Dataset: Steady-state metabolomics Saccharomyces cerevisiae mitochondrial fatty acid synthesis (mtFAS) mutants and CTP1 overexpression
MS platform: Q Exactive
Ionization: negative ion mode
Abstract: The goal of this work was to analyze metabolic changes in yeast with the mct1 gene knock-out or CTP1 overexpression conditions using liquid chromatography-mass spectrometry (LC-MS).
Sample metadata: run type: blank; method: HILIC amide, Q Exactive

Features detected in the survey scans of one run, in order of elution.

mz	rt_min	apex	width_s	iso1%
126.031	4.30	9.9e5	19	-
215.077	4.30	8.7e5	4	-
136.056	4.30	8.1e5	12	-
244.120	4.30	7.8e5	8	-
101.000	4.31	1.3e6	4	-
80.002	4.31	8.0e5	6	-
134.060	4.31	3.7e6	17	-
150.031	4.31	3.6e6	15	-
132.021	4.31	3.6e6	5	-
81.046	4.31	3.4e6	8	-
144.044	4.31	3.4e6	5	-
146.047	4.31	2.8e6	12	-
203.058	4.31	2.7e6	5	-
138.031	4.31	2.4e6	6	-
77.014	4.31	2.3e6	7	-
174.042	4.31	2.1e6	5	-
176.058	4.31	1.9e6	22	-
160.071	4.31	1.7e6	40	-
136.015	4.31	1.6e6	13	-
214.093	4.31	1.5e6	5	-
123.032	4.31	1.4e6	5	-
98.036	4.31	1.2e6	3	-
164.058	4.31	1.1e6	7	-
238.093	4.31	9.2e5	3	-
144.032	4.31	8.2e5	6	-
170.060	4.31	8.1e5	4	-
151.071	4.31	7.8e5	23	-
148.063	4.32	3.0e6	9	-
149.036	4.32	2.5e6	4	-
197.058	4.32	2.4e6	4	-
94.005	4.32	2.0e6	4	-
215.069	4.32	2.0e6	4	-
209.058	4.32	1.5e6	5	-
204.053	4.32	1.5e6	3	-
262.084	4.32	1.5e6	3	-
162.042	4.32	1.4e6	2	-
256.095	4.32	1.4e6	3	-
180.042	4.32	1.3e6	4	-
221.058	4.32	1.3e6	4	-
153.031	4.32	1.2e6	3	-
